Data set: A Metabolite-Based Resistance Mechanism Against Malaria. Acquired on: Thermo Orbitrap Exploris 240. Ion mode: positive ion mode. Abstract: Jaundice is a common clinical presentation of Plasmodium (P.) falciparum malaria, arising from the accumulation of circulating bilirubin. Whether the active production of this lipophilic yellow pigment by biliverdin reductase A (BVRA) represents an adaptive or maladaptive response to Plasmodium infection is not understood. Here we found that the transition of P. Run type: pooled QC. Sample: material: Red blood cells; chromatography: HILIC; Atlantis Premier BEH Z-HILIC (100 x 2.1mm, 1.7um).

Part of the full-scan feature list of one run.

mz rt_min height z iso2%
524.360 0.75 1.4e5 2 -
557.412 0.75 1.4e5 2 -
747.532 0.75 1.4e5 - -
570.456 0.75 1.2e5 1 -
614.483 0.75 1.2e5 - -
527.402 0.75 1.2e5 2 -
420.331 0.75 1.2e5 - -
535.399 0.75 1.1e5 - -
546.373 0.75 1.1e5 2 -
491.373 0.75 8.5e4 - -
733.517 0.75 8.1e4 2 -
628.498 0.75 7.4e4 - -
282.279 0.75 6.0e4 - -
319.284 0.77 5.8e5 1 -
378.212 0.77 4.4e5 - -
424.363 0.77 4.3e5 1 -
377.325 0.77 4.1e5 1 -
364.341 0.77 3.7e5 1 -
371.255 0.77 3.6e5 - -
355.281 0.77 3.4e5 - -
308.279 0.77 3.3e5 - -
468.388 0.77 3.3e5 1 -
512.415 0.77 2.9e5 1 -
488.357 0.77 2.6e5 - -
422.383 0.77 2.6e5 - -
444.331 0.77 2.6e5 - -
556.441 0.77 2.5e5 1 -
400.305 0.77 2.3e5 - -
151.096 0.77 2.1e5 - -
322.295 0.77 2.1e5 - -
366.321 0.77 2.0e5 - -
532.383 0.77 2.0e5 - -
576.409 0.77 1.9e5 - -
482.404 0.77 1.9e5 1 -
600.467 0.77 1.9e5 - -
348.310 0.77 1.8e5 - -
325.200 0.77 1.8e5 - -
526.430 0.77 1.7e5 - -
558.420 0.77 1.6e5 - -
644.493 0.77 1.6e5 - -
305.268 0.77 1.6e5 - -
363.310 0.77 1.5e5 - -
480.334 0.77 1.4e5 - -
313.237 0.77 1.4e5 - -
404.336 0.77 1.3e5 - -
289.273 0.77 1.3e5 - -
354.336 0.77 1.3e5 - -
688.519 0.77 1.2e5 - -
406.243 0.77 1.1e5 - -
568.386 0.77 9.9e4 - -
505.389 0.77 9.2e4 - -
658.508 0.77 9.0e4 - -
392.336 0.77 8.9e4 - -
298.273 0.77 8.5e4 - -
410.347 0.77 8.0e4 - -
267.171 0.77 7.4e4 - -
349.294 0.77 7.0e4 - -
590.901 0.77 6.5e4 - -
433.199 0.77 6.2e4 - -
209.190 0.78 5.7e5 - -
488.300 0.78 5.6e5 1 -
292.175 0.78 4.5e5 - -
135.117 0.78 4.0e5 - -
441.207 0.78 3.6e5 - -
353.208 0.78 3.4e5 - -
337.234 0.78 3.4e5 - -
485.268 0.78 3.3e5 - -
457.237 0.78 3.3e5 - -
119.085 0.78 3.1e5 - -
446.253 0.78 2.0e5 - -
291.252 0.78 2.0e5 - -
330.263 0.78 1.9e5 - -
364.305 0.78 1.9e5 - -
352.305 0.78 1.9e5 - -
397.200 0.78 1.9e5 - -
364.196 0.78 1.9e5 - -
356.279 0.78 1.8e5 - -
276.144 0.78 1.7e5 - -
499.260 0.78 1.7e5 - -
479.162 0.78 1.5e5 - -
135.080 0.78 1.5e5 - -
295.226 0.78 1.4e5 - -
376.286 0.78 1.4e5 - -
135.078 0.78 1.3e5 - -
426.306 0.78 1.2e5 - -
484.347 0.78 1.2e5 - -
121.101 0.78 1.2e5 - -
485.244 0.78 1.1e5 - -
296.258 0.78 1.1e5 - -
435.212 0.78 1.0e5 - -
514.315 0.78 1.0e5 - -
255.195 0.78 1.0e5 - -
358.295 0.78 9.9e4 - -
215.127 0.78 9.2e4 - -
741.478 0.78 8.3e4 - -
396.331 0.78 8.3e4 - -
766.529 0.78 8.1e4 - -
404.317 0.78 7.9e4 - -
328.248 0.78 7.9e4 - -
280.263 0.78 7.4e4 - -
408.331 0.78 7.3e4 - -
440.210 0.78 7.1e4 - -
305.211 0.78 6.9e4 - -
294.227 0.80 5.6e5 - -
254.102 0.80 5.1e5 - -
171.138 0.80 3.5e5 - -
368.264 0.80 3.4e5 - -
500.378 0.80 3.2e5 - -
119.083 0.80 3.1e5 - -
625.177 0.80 2.9e5 1 54
277.200 0.80 2.8e5 - -
178.086 0.80 2.3e5 - -
276.216 0.80 2.2e5 - -
331.128 0.80 2.2e5 - -
295.117 0.80 2.0e5 - -
237.148 0.80 1.8e5 - -
322.258 0.80 1.8e5 - -
267.195 0.80 1.7e5 - -
265.179 0.80 1.6e5 - -
209.153 0.80 1.6e5 - -
195.138 0.80 1.6e5 - -
308.206 0.80 1.5e5 - -
251.164 0.80 1.5e5 - -
359.159 0.80 1.4e5 - -
309.205 0.80 1.3e5 - -
283.190 0.80 1.2e5 - -
293.174 0.80 1.2e5 - -
277.179 0.80 1.2e5 - -
223.169 0.80 1.2e5 - -
263.164 0.80 1.1e5 - -
249.206 0.80 1.1e5 - -
285.205 0.80 1.1e5 - -
311.221 0.80 1.0e5 - -
158.154 0.80 1.0e5 - -
354.248 0.80 9.9e4 - -
269.211 0.80 9.8e4 - -
311.185 0.80 9.6e4 - -
279.159 0.80 9.0e4 - -
235.169 0.80 8.6e4 - -
227.164 0.80 8.5e4 - -
342.263 0.80 7.4e4 - -
370.258 0.80 7.2e4 - -
221.153 0.80 6.8e4 - -
372.274 0.80 6.4e4 - -
237.112 0.80 6.0e4 - -
269.128 0.81 5.4e5 1 -
293.195 0.81 5.0e5 - -
375.154 0.81 4.9e5 1 -
404.206 0.81 4.7e5 1 -
387.180 0.81 2.8e5 - -
310.222 0.81 2.8e5 - -
255.112 0.81 2.5e5 - -
338.253 0.81 2.0e5 - -
296.206 0.81 1.8e5 - -
256.227 0.81 1.8e5 - -
279.180 0.81 1.8e5 - -
547.218 0.81 1.7e5 1 -
382.279 0.81 1.6e5 - -
233.174 0.81 1.6e5 - -
253.179 0.81 1.5e5 - -
225.148 0.81 1.5e5 - -
302.232 0.81 1.5e5 - -
223.132 0.81 1.5e5 - -
242.211 0.81 1.4e5 - -
369.141 0.81 1.4e5 - -
271.107 0.81 1.4e5 - -
344.242 0.81 1.0e5 - -
295.190 0.81 1.0e5 - -
314.232 0.81 1.0e5 - -
386.253 0.81 9.9e4 - -
193.122 0.81 9.7e4 - -
207.138 0.81 9.4e4 - -
269.174 0.81 9.1e4 - -
288.253 0.81 8.9e4 - -
255.159 0.81 8.5e4 - -
249.148 0.81 8.3e4 - -
286.201 0.81 7.5e4 - -
641.259 0.81 5.8e4 - -
99.100 0.83 5.8e5 - -
367.268 0.83 3.0e5 - -
82.065 0.83 3.0e5 - -
235.154 0.83 2.4e5 - -
324.238 0.83 2.2e5 - -
392.217 0.83 2.2e5 - -
211.169 0.83 2.0e5 - -
480.212 0.83 1.7e5 - -
101.059 0.83 1.7e5 - -
244.154 0.83 1.6e5 - -
181.122 0.83 1.5e5 - -
239.164 0.83 1.5e5 - -
197.153 0.83 1.3e5 - -
205.122 0.83 1.2e5 - -
281.174 0.83 1.2e5 - -
193.158 0.83 1.1e5 - -
280.211 0.83 1.1e5 - -
478.196 0.83 1.0e5 - -
272.185 0.83 9.0e4 - -
330.227 0.83 8.6e4 - -
332.206 0.83 8.2e4 - -
389.170 0.83 7.7e4 - -
314.196 0.83 7.6e4 - -
197.117 0.83 7.5e4 - -
175.148 0.83 7.3e4 - -
300.216 0.83 7.2e4 - -
657.254 0.83 7.0e4 - -
508.207 0.83 6.2e4 - -
221.117 0.83 6.0e4 - -
207.159 0.84 5.5e5 - -
272.112 0.84 3.6e5 - -
184.096 0.84 3.4e5 - -
152.070 0.84 2.7e5 - -
354.284 0.84 2.4e5 - -
249.169 0.84 2.3e5 - -
182.154 0.84 2.1e5 - -
665.244 0.84 2.1e5 - -
227.127 0.84 1.7e5 - -
167.106 0.84 1.5e5 - -
479.204 0.84 1.4e5 - -
231.159 0.84 1.4e5 - -
179.106 0.84 1.3e5 - -
443.232 0.84 1.2e5 - -
266.196 0.84 1.1e5 - -
481.217 0.84 1.1e5 - -
267.159 0.84 9.8e4 - -
288.180 0.84 8.8e4 - -
235.132 0.84 8.4e4 - -
466.196 0.84 7.8e4 - -
274.164 0.84 7.0e4 - -
191.106 0.86 2.8e5 - -
200.164 0.86 2.6e5 - -
194.081 0.86 2.5e5 - -
331.208 0.86 1.4e5 - -
224.185 0.86 1.3e5 - -
284.331 0.86 1.2e5 - -
256.299 0.86 1.2e5 - -
211.132 0.86 1.1e5 - -
195.101 0.86 9.4e4 - -
242.284 0.86 8.8e4 - -
542.249 0.86 8.6e4 - -
242.175 0.86 7.7e4 - -
758.568 0.86 6.8e4 - -
153.091 0.86 6.4e4 - -
300.180 0.86 5.9e4 - -
296.243 0.87 3.9e5 - -
377.170 0.87 3.7e5 - -
295.211 0.87 3.3e5 - -
316.117 0.87 2.5e5 - -
216.195 0.87 2.1e5 - -
299.138 0.87 2.0e5 - -
177.091 0.87 1.9e5 - -
230.175 0.87 1.5e5 - -
312.238 0.87 1.4e5 - -
540.233 0.87 1.4e5 - -
183.138 0.87 1.3e5 - -
356.264 0.87 1.2e5 - -
471.175 0.87 1.2e5 - -
496.207 0.87 1.1e5 - -
599.249 0.87 1.1e5 - -
734.569 0.87 8.2e4 - -
760.583 0.87 7.8e4 - -
257.222 0.87 7.3e4 - -
169.122 0.87 6.7e4 - -
172.133 0.89 5.4e5 - -
242.102 0.89 4.2e5 - -
193.107 0.89 3.7e5 - -
331.165 0.89 2.9e5 - -
355.126 0.89 2.6e5 - -
378.202 0.89 2.4e5 - -
528.233 0.89 2.3e5 - -
240.086 0.89 1.9e5 - -
342.212 0.89 1.8e5 - -
186.148 0.89 1.5e5 - -
285.123 0.89 1.3e5 - -
407.180 0.89 1.1e5 - -
371.100 0.89 1.1e5 - -
155.106 0.89 1.0e5 - -
268.211 0.89 1.0e5 - -
524.202 0.89 1.0e5 - -
115.075 0.89 8.0e4 - -
228.159 0.89 7.4e4 - -
412.341 0.90 4.7e5 - -
422.326 0.90 4.5e5 - -
633.254 0.90 4.0e5 - -
450.357 0.90 3.6e5 1 -
210.112 0.90 2.8e5 - -
210.133 0.90 2.4e5 - -
228.268 0.90 2.4e5 - -
198.148 0.90 2.2e5 - -
421.160 0.90 1.6e5 - -
216.159 0.90 1.6e5 - -
284.170 0.90 1.5e5 - -
116.107 0.90 1.4e5 - -
228.123 0.90 1.4e5 - -
647.270 0.90 1.4e5 - -
252.180 0.90 1.1e5 - -
416.267 0.90 1.0e5 - -
489.313 0.90 9.1e4 - -
318.190 0.90 7.8e4 - -
391.149 0.92 5.9e5 - -
270.191 0.92 5.5e5 - -
223.154 0.92 5.5e5 - -
652.410 0.92 4.7e5 - -
363.154 0.92 4.3e5 - -
696.436 0.92 3.6e5 - -
401.261 0.92 3.4e5 - -
440.336 0.92 3.4e5 - -
423.274 0.92 3.2e5 - -
214.107 0.92 3.0e5 - -
636.422 0.92 2.9e5 - -
450.378 0.92 2.6e5 - -
544.228 0.92 2.5e5 - -
244.117 0.92 2.4e5 - -
423.175 0.92 2.0e5 - -
87.044 0.92 1.9e5 - -
312.201 0.92 1.8e5 - -
183.149 0.92 1.8e5 - -
349.139 0.92 1.6e5 - -
232.118 0.92 1.3e5 - -
445.287 0.92 1.3e5 - -
526.215 0.92 1.2e5 - -
146.980 0.92 8.4e4 - -
316.211 0.94 5.5e5 - -
133.086 0.94 5.0e5 - -
170.117 0.94 4.9e5 - -
89.059 0.94 4.8e5 - -
287.080 0.94 4.6e5 - -
302.102 0.94 4.4e5 - -
508.375 0.94 4.0e5 - -
494.360 0.94 3.9e5 - -
610.370 0.94 3.9e5 - -
177.112 0.94 3.8e5 - -
165.112 0.94 3.5e5 - -
510.391 0.94 3.4e5 - -
675.542 0.94 3.3e5 1 -
125.107 0.94 3.1e5 - -
347.123 0.94 3.1e5 - -
202.180 0.94 3.0e5 - -
238.164 0.94 3.0e5 - -
188.128 0.94 2.9e5 - -
580.360 0.94 2.7e5 - -
246.097 0.94 2.5e5 - -
139.123 0.94 2.5e5 - -
638.402 0.94 2.3e5 - -
212.164 0.94 2.3e5 - -
288.216 0.94 2.3e5 - -
267.180 0.94 2.2e5 - -
328.232 0.94 2.1e5 - -
628.381 0.94 2.0e5 - -
584.355 0.94 1.8e5 - -
562.342 0.94 1.8e5 - -
200.091 0.94 1.8e5 - -
514.305 0.94 1.7e5 - -
202.142 0.94 1.5e5 - -
175.096 0.94 1.5e5 - -
222.149 0.94 1.4e5 - -
540.329 0.94 1.4e5 - -
606.870 0.94 1.2e5 - -
694.421 0.94 1.1e5 - -
243.206 0.94 1.1e5 - -
180.065 0.94 9.7e4 - -
208.133 0.94 9.2e4 - -
738.447 0.94 8.6e4 - -
158.117 0.94 8.6e4 - -
346.222 0.94 8.3e4 - -
672.910 0.94 8.2e4 - -
186.981 0.95 3.1e5 - -
184.144 0.95 3.0e5 - -
90.055 0.95 2.7e5 - -
243.279 0.95 2.6e5 - -
261.111 0.95 2.1e5 - -
302.196 0.95 1.8e5 - -
125.986 0.95 1.3e5 - -
178.122 0.95 9.9e4 - -
137.046 0.95 6.8e4 - -
102.127 0.97 3.0e5 - -
97.076 0.97 2.6e5 - -
100.112 0.97 2.6e5 - -
225.126 0.97 7.0e4 - -
130.086 0.97 6.2e4 - -
118.086 0.98 3.2e5 - -
98.071 0.98 7.4e4 - -
73.076 0.98 5.9e4 - -
131.118 1.01 9.0e4 - -
90.091 1.03 1.2e5 - -
243.183 1.03 8.3e4 - -
268.104 1.03 7.2e4 - -
284.187 1.04 1.4e5 1 -
123.055 1.06 3.6e5 - -
196.154 1.07 3.6e5 1 -
240.161 1.07 2.0e5 1 -
168.123 1.09 3.7e5 - -
189.052 1.09 2.1e5 - -
239.164 1.09 6.0e4 - -
175.086 1.11 4.4e5 1 -
146.060 1.11 9.3e4 - -
232.154 1.12 1.8e5 1 -
374.301 1.12 6.9e4 - -
388.316 1.12 6.3e4 - -
102.128 1.20 2.0e5 - -
375.321 1.21 3.0e5 1 8
